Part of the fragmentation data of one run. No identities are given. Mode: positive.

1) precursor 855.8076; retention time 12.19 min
strong (>30%): 226.9519 294.9430 362.9215 379.9106 430.9175 447.9100 498.9140
medium (5-30%): 158.9673 242.9462 272.9921 363.1843 363.9331 378.9048 404.8970 431.9151 437.1937 445.9300 447.0149 465.2273 472.8863 479.2875 537.9240 566.8732 566.9111 702.8771 709.5551 770.8547 802.8282

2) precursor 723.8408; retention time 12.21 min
strong (>30%): 226.9546
medium (5-30%): 158.9675 228.9599 265.9622 270.1847 270.9868 276.9425 294.9347 305.1388 336.9278 354.8919 362.9268 401.9395 403.9526 430.9120 434.1075 447.9048 448.8896 472.9053 489.8854 512.9464 570.8676 590.3830 608.8771 634.8651 685.4417 686.4537 706.8384

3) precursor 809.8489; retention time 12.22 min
strong (>30%): 150.1273 158.9677 226.9512 265.9631 336.9335 404.9120 430.9154
medium (5-30%): 135.1052 151.1321 197.9799 200.9592 227.9557 266.9590 361.0144 362.9284 378.9789 400.9183 469.9355 472.8960 473.9005 474.4809 493.0046 499.9135 503.0868 641.1646 702.8737 770.8881 786.8097

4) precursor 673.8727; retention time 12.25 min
strong (>30%): 197.9791 200.9534 226.9532 265.9624 336.9306
medium (5-30%): 116.9138 121.1037 129.9821 158.9655 221.9710 236.1346 283.1273 291.1638 298.9168 302.9700 325.0796 333.9450 353.1098 379.9329 394.3111 403.9449 430.9282 440.9558 448.9068 469.1596 498.8981 559.5154 670.4606

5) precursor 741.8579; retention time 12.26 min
strong (>30%): 200.9511 226.9527 265.9645 294.9405 336.9304
medium (5-30%): 137.1533 158.9669 197.9775 228.9541 268.9726 289.1505 333.9394 337.9247 362.9311 381.2957 400.9505 401.9420 401.9651 402.9576 430.9175 447.9006 448.9405 472.9091 488.8501 513.9525 540.9180 566.9166 567.8931

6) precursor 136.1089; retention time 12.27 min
strong (>30%): 106.0648 120.0810 121.0896 136.1127
medium (5-30%): 91.0534 93.0727 95.0697 96.0873 103.0530 105.0547 107.0748 108.0787 122.0906 132.0803 134.0987
weak (<5%): 94.0614 117.0578 119.0874 125.1450

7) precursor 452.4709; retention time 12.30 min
strong (>30%): 158.9678 172.1691 226.9543 228.2292 256.2643 301.1371 301.1785 323.1307 333.9089 348.2242 355.3763 356.1384 382.2955 387.1751 391.2349 395.2051 408.4095 446.4984

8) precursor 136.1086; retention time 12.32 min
strong (>30%): 120.0801 121.0892
medium (5-30%): 57.9446 91.0535 92.0532 93.0721 94.0661 95.0756 103.0531 106.0661 106.0855 107.0696 108.0768 118.0635 119.0752 122.0915 134.0970
weak (<5%): 90.0403 125.1317

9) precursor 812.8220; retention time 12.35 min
strong (>30%): 150.1276 226.9561 265.9635 336.9176 362.9277 469.9335 498.9054 608.8828
medium (5-30%): 129.9937 151.1325 158.9648 242.9267 276.1226 294.9388 333.9490 379.9260 401.9204 404.9064 404.9317 430.9196 432.9651 472.8967 473.9016 474.9506 476.9435 538.9277 674.8910 770.8546

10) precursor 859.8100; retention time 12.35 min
strong (>30%): 226.9521 362.9352 430.9011
medium (5-30%): 158.9651 227.9559 265.9645 336.9310 353.0545 401.9643 404.9167 409.2874 413.2670 431.9428 447.8963 447.9258 448.1407 448.8994 465.2461 469.9283 498.9057 503.0928 515.8929 634.9075 651.8709 686.0633 702.8856 809.8882 812.8490

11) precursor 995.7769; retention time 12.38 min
strong (>30%): 158.9636 226.9541 430.9190 719.8571
medium (5-30%): 294.1679 294.9432 295.9490 362.9283 430.4145 469.9464 498.8885 537.1490 566.9093 585.8875 634.8988 653.8553 702.8711 731.0037 839.8515 859.3268 860.3306 879.3483 892.8617 903.2991 927.8627 928.3235 928.8329 993.1547

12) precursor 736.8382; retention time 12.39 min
strong (>30%): 226.9545 430.9167
medium (5-30%): 128.1310 158.9639 211.8451 213.8922 226.9869 227.9625 294.9436 362.9303 381.2964 401.2513 431.9335 447.9142 463.8831 469.9309 498.7910 498.8965 499.0044 500.9179 530.8624 549.3723 566.8900 568.9254 570.8448 634.8781 702.8738 722.8265

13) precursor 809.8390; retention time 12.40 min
strong (>30%): 150.1300 158.9644 226.9539 265.9617 336.9279 469.9314
medium (5-30%): 120.9839 135.1035 151.1329 200.9585 227.9650 239.9617 243.9430 266.0280 289.1818 362.9294 366.9053 371.8817 401.9363 402.9035 407.0287 430.9195 443.5109 488.8754 505.1674 540.8828 702.8424 806.5591

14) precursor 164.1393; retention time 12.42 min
strong (>30%): 134.0976 135.1052 149.1200
medium (5-30%): 96.0838 106.0642 107.0745 108.0814 119.0651 120.0869 122.0611 122.0984 132.0808 133.0754 135.0248 136.1141 146.0961 147.1034 148.1090 149.1405 150.1265

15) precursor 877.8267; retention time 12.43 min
strong (>30%): 226.9520 362.9295
medium (5-30%): 90.9759 158.9695 160.9695 217.1109 242.9273 265.9622 336.9342 363.9300 379.9112 397.3181 423.3584 430.9234 469.9294 498.9040 516.9503 537.9124 566.9130 567.9809 582.9143 605.9067 608.8803 644.3633 702.8738 719.9077 807.5199 838.8789

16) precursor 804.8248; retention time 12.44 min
strong (>30%): 226.9547 362.9323 430.9238
medium (5-30%): 158.9679 226.9816 227.9532 294.9418 401.9409 421.9057 423.1821 447.8928 452.1866 498.9012 519.1652 537.9194 567.9075 634.1383 634.8871 680.8717 702.8570 702.8701 703.8680 741.9188 761.8208 770.8613 773.8652 774.9950 801.5317

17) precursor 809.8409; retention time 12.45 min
strong (>30%): 150.1280 200.9479 226.9550 265.9627 336.9277 430.9167 472.9172
medium (5-30%): 106.9526 158.9680 197.9782 227.9653 243.9426 294.9427 304.9316 333.9535 355.8878 362.9262 378.9147 397.1592 401.9388 404.9215 511.1698 515.9053 524.1381 576.9136 651.8889 705.9106 715.8813

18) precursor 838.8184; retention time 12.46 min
strong (>30%): 226.9530 362.9308 430.9192
medium (5-30%): 158.9647 227.9588 294.9416 363.9320 431.9197 432.9223 498.9089 566.9016 634.8784 702.8769 770.8645
weak (<5%): 129.9893 134.9068 292.9623 295.9457 298.9832 337.0410 437.1956 499.9038 500.9395 567.9172 624.8604 635.9084 666.8398 833.8247

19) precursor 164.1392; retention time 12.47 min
strong (>30%): 135.1052
medium (5-30%): 94.0735 106.0836 107.0760 110.0998 119.0758 120.0839 121.0866 122.0961 134.0985 135.1334 136.0743 136.1075 147.1057 148.1145 149.1210 150.1200
weak (<5%): 146.1008

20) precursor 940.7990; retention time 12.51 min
strong (>30%): 158.9653 226.9532 362.9271 498.9044
medium (5-30%): 159.9658 235.1300 294.9358 299.0104 313.0191 352.9087 430.9160 505.3184 529.8895 566.8990 568.9037 569.9025 577.5488 599.5306 634.8808 635.8915 636.8969 651.8659 701.4644 702.8538 702.8926 704.9318 906.8428 936.8856

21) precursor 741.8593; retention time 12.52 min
strong (>30%): 158.9647 226.9538 265.9638 336.9298 362.9265
medium (5-30%): 129.9906 150.1286 200.9565 205.0834 242.9198 266.0177 333.9478 336.0148 399.2159 401.9401 404.9249 430.9116 430.9530 431.9091 470.9342 498.9091 502.8831 515.8981 625.8602 651.0836 652.8978 686.8403 738.6688

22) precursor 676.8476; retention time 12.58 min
strong (>30%): 226.9543 336.9319 401.9438 404.9173 430.9117 473.9183
medium (5-30%): 158.9697 200.9480 242.9277 265.9659 270.9827 338.9392 362.9251 402.9300 446.8915 448.8777 469.9278 470.9551 472.9075 511.9021 515.9084 537.8995 540.8920 570.8571 579.9227 583.9171 587.0666 594.0650

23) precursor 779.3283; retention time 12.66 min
strong (>30%): 226.9566
medium (5-30%): 132.9876 135.0520 228.9510 242.9276 270.9804 329.1650 362.9219 375.9091 413.2534 430.9124 440.9580 488.8818 498.8936 498.9193 504.8542 517.2286 567.9309 572.9314 573.1553 573.8512 583.8972 634.8927 647.8764 650.9905 667.0482 676.8606 702.8759

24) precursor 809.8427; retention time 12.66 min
strong (>30%): 226.9516 265.9602 430.9153
medium (5-30%): 129.9911 151.1346 158.9642 197.9746 200.9515 242.9270 242.9882 268.9529 336.9317 362.9287 401.9362 404.9161 410.2169 422.8939 469.9303 471.2482 472.8955 473.0169 538.9424 540.8912 587.5385 650.8737 741.0108 777.8035 785.8613

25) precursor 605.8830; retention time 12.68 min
strong (>30%): 129.9886 200.9534 226.9516 265.9655
medium (5-30%): 90.9811 128.9539 158.9666 197.0739 197.9774 240.0529 249.1602 294.9384 320.8696 322.2472 333.2032 333.9738 336.9307 337.1090 362.9146 363.0441 366.9016 367.0672 367.1969 406.8860 434.8915 438.8350 541.8755 570.8655

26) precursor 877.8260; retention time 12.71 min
strong (>30%): 158.9650 226.9543 362.9293 401.9417 430.9216 469.9302 540.8944
medium (5-30%): 160.9762 197.0822 227.9491 265.9668 298.9577 302.9911 336.9274 403.9445 404.9186 432.9180 472.9037 473.9052 505.3792 537.9186 540.0468 544.8257 566.8915 605.8931 608.8799 719.9359 770.8635

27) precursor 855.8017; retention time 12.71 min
strong (>30%): 226.9540 362.9302 447.9055
medium (5-30%): 158.9660 200.9536 227.9521 242.9305 265.9643 294.9334 310.9140 379.9202 401.9306 420.8946 430.9087 432.9139 434.8872 446.9014 448.9034 449.9188 499.9044 514.8501 556.8439 566.9159 567.8925 608.8900 619.9520 649.8986 812.8121

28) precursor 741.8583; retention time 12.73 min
strong (>30%): 200.9521 226.9504 265.9622 336.9258 404.9129 469.9380
medium (5-30%): 158.9607 242.9214 266.9718 351.0292 362.9303 363.9393 381.2929 401.9422 402.0066 402.9476 430.9087 434.8870 435.1693 447.8943 472.9038 486.3542 494.3529 500.9148 566.8936 624.8771 627.1379 638.8798

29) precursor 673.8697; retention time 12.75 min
strong (>30%): 200.9537 226.9513 265.9625 336.9314 430.9075
medium (5-30%): 129.9866 135.0008 158.9678 174.9530 227.9519 228.9687 230.9273 242.9195 243.0126 243.9379 266.9587 294.9328 298.9196 310.9121 315.0880 362.9311 366.9142 378.9078 401.9358 408.2877 430.9364 588.2758 641.3972

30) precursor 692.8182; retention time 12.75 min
strong (>30%): 226.9539 362.9196
medium (5-30%): 129.9909 135.0054 158.9653 200.9478 216.9236 265.9663 269.9914 274.1176 284.9156 297.0987 336.9227 337.9394 338.9308 352.8990 353.9143 362.9507 420.8925 421.9237 540.8837 541.9303 544.8949 552.3113 570.8885 570.9932 676.8542 690.1533

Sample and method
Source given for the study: Scleractinia
MS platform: maXis
Preparation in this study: Scrapings from ARMS units extracted and analysed by LC-MS/MS on a Bruker maXis qTOF.
Sample: setting: coral reef with pH gradient, Papua New Guinea; material: ARMS unit scrapings; method: maXis qTOF LC-MS
Study: Papua New Guinea pH gradient ARMS
Repository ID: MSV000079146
